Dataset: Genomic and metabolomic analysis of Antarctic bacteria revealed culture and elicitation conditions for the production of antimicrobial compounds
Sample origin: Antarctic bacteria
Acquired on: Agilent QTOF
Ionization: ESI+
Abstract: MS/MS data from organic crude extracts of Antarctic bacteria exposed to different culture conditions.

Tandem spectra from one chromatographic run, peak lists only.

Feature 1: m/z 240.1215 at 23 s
over 20% | 196.0954,240.1216
up to 20% | 110.0601,111.0617,180.0986,180.9511,182.1132,194.0751,195.0866,197.0955,198.0931,208.1351,224.0938,225.1611

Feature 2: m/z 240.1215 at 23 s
over 20% | 57.0314,110.0579,196.0954
up to 20% | 58.0350,82.0616,87.0414,111.0596,113.0647,126.0869,152.0639,160.0732,197.1022,213.0648,240.1179

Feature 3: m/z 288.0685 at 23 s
over 20% | 288.0696
up to 20% | 123.0760,127.0392,146.0662,174.0094,174.0359,175.0360,204.0612,212.9836,214.1271,261.0938

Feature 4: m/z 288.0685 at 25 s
over 20% | 174.0370,288.0681
up to 20% | 159.0391,174.9978,175.0385,192.0369,206.0757,247.2528,261.0879,269.7061,271.0796,273.1310

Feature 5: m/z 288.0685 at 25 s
over 20% | 174.0372
up to 20% | 68.0490,110.0565,136.0749,153.0785,164.0926,175.0302,193.0316,198.1080,200.0189,242.1159,245.1229,261.1572,288.0656

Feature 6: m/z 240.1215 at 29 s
over 20% | 110.0570,240.1194
up to 20% | 85.0468,168.0950,187.9765,196.0937,197.1053,210.0680,211.0536,212.0387,212.9456,222.1342,224.1245,227.0068

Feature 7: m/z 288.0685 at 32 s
over 20% | 288.0682
up to 20% | 114.0547,174.0373,175.0028,175.0444,191.1664,221.0882,226.0412,258.1085,260.1187,270.1137,271.1068,271.1520,272.1368

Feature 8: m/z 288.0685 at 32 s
over 20% | 174.0366,288.0688
up to 20% | 70.0256,84.0781,135.0774,146.0852,175.0385,194.1122,230.0867,259.0991,270.1068,270.1451,272.1096,273.1273

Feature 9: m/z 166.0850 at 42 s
over 20% | 56.0447,122.0521,124.0695,148.0692
up to 20% | 72.0409,80.0425,96.0708,113.0978,124.0412,139.0380,139.0571,141.1038,149.0764,150.0923

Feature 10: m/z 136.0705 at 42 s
over 20% | 53.0346,54.0279,65.0081,65.0332,66.0414,67.0224,77.0315,78.0265,80.0429,92.0184,93.0520,94.0577,95.0644,119.0292

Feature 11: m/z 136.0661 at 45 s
over 20% | 77.0166,81.0108,91.0319,96.0234,96.0571,107.0345,108.0587,109.0523,109.0686,110.0380,111.0566,119.0117,119.0251,121.0534

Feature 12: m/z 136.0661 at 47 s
over 20% | 57.0121,67.0313,68.9944,78.0103,81.0466,81.9146,82.0422,93.0312,94.0407,108.0560,109.0538,110.0760,119.0066,121.0541

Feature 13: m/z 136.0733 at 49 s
over 20% | 65.0162,68.0265,77.0157,80.0272,91.0305,92.0253,93.0344,94.0411,95.0454,96.0519,108.0439,109.0506,121.0514,123.0432

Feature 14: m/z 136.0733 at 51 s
over 20% | 53.0188,65.0169,70.0418,77.0160,80.0262,91.0294,93.0333,94.0392,108.0438,108.0565,109.0546,110.0339,119.0098,123.0419

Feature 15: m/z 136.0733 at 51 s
over 20% | 51.0032,53.0068,53.0185,55.9124,65.0164,66.0260,67.0209,68.0276,77.0152,78.0121,80.0261,93.0336,94.0423,95.0358

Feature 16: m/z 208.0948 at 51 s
over 20% | 138.0654,141.0756,169.0666,180.0397,180.0745,180.9294,190.0575,192.0777
up to 20% | 111.0161,138.0881,141.0264,147.0403,162.0653,172.0791

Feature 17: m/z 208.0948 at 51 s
over 20% | 53.0189,65.0179,67.0334,77.0165,79.0322,91.0317,94.0414,96.0202,108.0576,122.0335,123.0430,124.0535,152.0444,180.0742

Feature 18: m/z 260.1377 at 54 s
over 20% | 226.0734,227.0794
up to 20% | 70.0453,107.0261,108.0262,131.0507,132.0566,157.0491,159.0421,161.0585,174.0626,198.0796,200.0918,212.0561

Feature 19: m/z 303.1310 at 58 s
over 20% | 61.0096,195.0664
up to 20% | 94.0395,94.9765,133.0505,167.0441,181.0459,182.0576,185.0896,193.0530,196.0669,206.0597,207.0638,219.0632

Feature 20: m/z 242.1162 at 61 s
over 20% | 94.0468,122.0872,130.0449,150.0708,182.0814,196.0649,202.0711,214.0751,225.0902
up to 20% | 95.0488,99.0395,137.0685,182.9973,225.0079

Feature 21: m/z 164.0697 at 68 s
over 20% | 91.0503,109.0487,109.0692,119.0453,121.0451,124.0742,125.1040,134.0810,136.0700,137.1026,140.0441,147.0891,149.1030,164.0675

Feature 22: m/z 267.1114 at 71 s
over 20% | 130.0538,134.9146,140.0409,164.0565,186.0651,223.0786,250.0938,252.1074
up to 20% | 111.0029,169.0671,189.0433,206.0782,251.0641,253.0938

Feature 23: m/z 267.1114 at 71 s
over 20% | 167.0528,211.0785,223.0773,224.0770,249.0950
up to 20% | 57.0265,117.0507,125.0664,130.0555,169.0687,195.0497,207.0874,211.1171,251.1177

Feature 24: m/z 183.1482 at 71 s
over 20% | 70.0582,71.0781,138.1214,155.1467,156.1454
up to 20% | 85.0454,86.0918,97.0591,102.0343,139.1242,141.0612,158.0621,158.0845,168.0948

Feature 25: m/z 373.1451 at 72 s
over 20% | 269.0982,373.1424
up to 20% | 142.1180,183.0566,213.0698,230.1065,246.1016,249.0973,253.1226,256.0930,257.0988,270.0961,300.0768,360.1169

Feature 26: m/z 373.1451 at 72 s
over 20% | 73.0267,74.0557,93.0646,110.0658,113.0757,123.0674,128.0737,135.0609,166.1113,177.0553,188.0663,269.0972,288.1169,301.1226

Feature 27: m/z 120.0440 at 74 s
over 20% | 92.0518,120.0469
up to 20% | 53.0385,65.0405,66.0402,67.0028,93.0541,94.0662,105.0684

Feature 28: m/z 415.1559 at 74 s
over 20% | 98.0944,111.0493,134.0962,135.0624,144.0808,163.0891,186.0565,190.0486,195.0695,196.0349,196.0731,218.1243,261.1159,299.1036

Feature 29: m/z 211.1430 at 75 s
over 20% | 211.1470
up to 20% | 70.0685,91.0563,115.0450,140.1117,166.0947,196.1070

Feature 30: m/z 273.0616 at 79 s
over 20% | 273.0607
up to 20% | 69.0339,105.0693,107.0214,150.0578,163.0552,174.0855,175.0901,178.0566,186.0968,205.0563,212.1377,214.0862,257.0818

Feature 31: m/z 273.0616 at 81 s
over 20% | 94.0611,234.0660,273.0656
up to 20% | 110.0592,128.1028,173.0728,213.0458,213.0592,228.0870,230.1118,231.1463,244.1039,246.0623,255.0419

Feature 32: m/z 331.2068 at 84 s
over 20% | 57.0656,69.0330,97.0268,105.0673,117.0326,122.0573,132.0548,140.0677,151.0514,172.0811,181.0741,197.0782,223.1277,263.1187

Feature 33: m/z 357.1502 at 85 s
over 20% | 357.1499
up to 20% | 69.0297,120.0783,146.0585,213.0678,220.0909,253.0990,260.0491,277.1208,291.0311,300.0726,309.1425,328.1055,343.1451

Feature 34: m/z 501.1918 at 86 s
over 20% | 120.0400,131.0069,195.0596,213.0700,214.0724,225.0694,263.1317,281.0907,299.1041,311.1073
up to 20% | 178.0836,182.0852,389.1671,441.1524

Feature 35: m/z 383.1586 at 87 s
over 20% | 383.1614
up to 20% | 131.1716,158.0544,177.8801,178.0447,190.0778,223.0800,259.0868,292.1289,308.1906,312.1374,335.1514,338.1100,381.0843

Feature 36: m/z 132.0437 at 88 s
over 20% | 76.9943
up to 20% | 50.9839,58.0238,59.0304,60.0403,77.9964,79.0050,79.0123,80.0017,91.0061,104.0009,104.9841,106.9994,107.0222

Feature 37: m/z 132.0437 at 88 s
over 20% | 50.9834,58.0240,76.9934
up to 20% | 51.9875,52.9970,59.0275,64.9977,79.0100,88.9893,89.9969,91.0077,102.9056,103.9960,117.0044

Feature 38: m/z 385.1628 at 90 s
over 20% | 69.0112,129.0181,155.0131,158.0342,195.0345,213.0466
up to 20% | 121.0379,152.9746,168.0558,196.0378,215.0524,255.0881,281.0698,299.0806

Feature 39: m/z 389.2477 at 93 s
over 20% | 82.0222,84.0333,94.9996,98.9940,126.0354,134.0438,136.0228,148.0250,160.0205,197.9610,214.0420,228.0038,246.1191,328.0843

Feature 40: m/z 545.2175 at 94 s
over 20% | 545.2103
up to 20% | 148.0901,221.1339,223.1022,281.0927,299.0942,336.1629,353.1930,385.1393,421.1998,509.1774,515.1541,529.1997,541.8476

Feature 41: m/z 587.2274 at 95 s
over 20% | 195.0464,213.0584,225.0600,226.0642,281.0882,299.0987,311.0956,312.0946,337.1151,385.1367,397.1309,398.1309,483.1707,587.2254

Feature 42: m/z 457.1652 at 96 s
over 20% | 213.0210,267.0257,299.0569,353.0719,354.0662
up to 20% | 138.0051,180.9885,195.0130,217.0424,268.0397,300.0540,351.1142,412.2264,442.0576

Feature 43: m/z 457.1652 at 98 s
over 20% | 84.0334,117.0177,171.0453,185.0261,264.0332,264.0659,288.0777,308.0904,340.0593,342.0414,400.1860,423.1060,441.1484,443.0610

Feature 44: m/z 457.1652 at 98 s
over 20% | 72.0339,177.9895,213.0158,213.0663,267.0252,273.0675,293.0665,294.1146,299.0618,335.0779,343.1596,352.0709,357.0836,457.1718

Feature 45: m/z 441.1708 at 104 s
over 20% | 195.0074,213.0180,251.0327,299.0540,337.0741
up to 20% | 84.9801,165.0045,221.0611,226.0118,252.0374,300.0548,338.0751,339.0789,397.1570

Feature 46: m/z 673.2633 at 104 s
over 20% | 132.0238,154.0412,200.1202,226.0495,359.1722,381.0230,392.1037,413.1290,429.1032,438.0463,484.1379,537.0905,599.1973,600.1384

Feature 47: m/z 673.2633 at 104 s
over 20% | 59.0190,154.0318,228.0042,260.0371,355.0675,397.0949
up to 20% | 155.9912,311.0490,422.1495,441.1274,543.1602,543.9711,586.1974,638.2847

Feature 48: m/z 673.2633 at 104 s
over 20% | 154.0300,195.0138,213.0194,225.0194,281.0450,299.0522,311.0606,385.0969,397.0901,423.1056,471.1368,483.1422,483.1606,484.1457

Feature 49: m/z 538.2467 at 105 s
over 20% | 68.9899,155.0235,173.0301,241.0571,259.0596,263.0567,331.0869,345.1017,435.1345,436.1383,503.1720,521.1815,522.1956
up to 20% | 349.1051

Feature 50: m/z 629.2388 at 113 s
over 20% | 144.9987,224.1767,242.2289,353.0639,439.1036,520.2186,526.1624,569.6634,614.2228,625.2201

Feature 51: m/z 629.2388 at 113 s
over 20% | 195.0060,213.0155,267.0244,281.0440,299.0497,353.0718,354.0715,385.0975,439.1197,471.1558
up to 20% | 354.1028,368.0883,386.0969,440.1047

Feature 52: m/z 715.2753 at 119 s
over 20% | 267.0665,281.0811,281.1005,299.0970,353.1056,367.1209,385.1324,439.1442,471.1674,525.1754,557.2052,715.2681
up to 20% | 386.1324,472.1825

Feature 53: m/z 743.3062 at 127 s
over 20% | 195.0058,281.0496,381.0928,485.1746,499.1581,534.9401,553.2117,625.7546,626.2122,715.3316
up to 20% | 485.4914,572.1917,738.8576

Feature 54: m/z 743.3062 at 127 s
over 20% | 195.0072,281.0431,295.0543,367.0798,381.0975,385.1017,399.1024,453.1302,454.1408,467.1399,471.1421,485.1464,553.1911,604.5042

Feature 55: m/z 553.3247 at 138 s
over 20% | 553.3282
up to 20% | 155.0711,269.0629,280.1299,424.2587,550.5665

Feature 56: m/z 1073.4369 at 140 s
over 20% | 1073.4415
up to 20% | 138.0523,281.0911,453.1626,539.2000,557.2081,643.2615,1064.7302,1067.9707,1068.1852

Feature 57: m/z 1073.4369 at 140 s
over 20% | 1073.4446
up to 20% | 195.0596,299.1101,539.1972,557.2069,745.1512,749.3186,883.3398,901.3619,926.4240,957.4247,990.3896,1066.6373,1069.1061

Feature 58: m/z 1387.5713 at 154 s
over 20% | 1387.5784
up to 20% | 1197.5240,1380.6207

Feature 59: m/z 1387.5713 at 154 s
over 20% | 1387.5743
up to 20% | 300.2534,367.1458,453.1836,558.5662,711.2928,729.3066,970.3928,1055.1027,1379.6188

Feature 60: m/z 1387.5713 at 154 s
over 20% | 1387.5718
up to 20% | 281.1046,299.2528,509.2206,542.2379,580.4958,625.2356,767.2992,883.3530,939.4283,969.3608,1026.4130,1132.9301,1169.6254
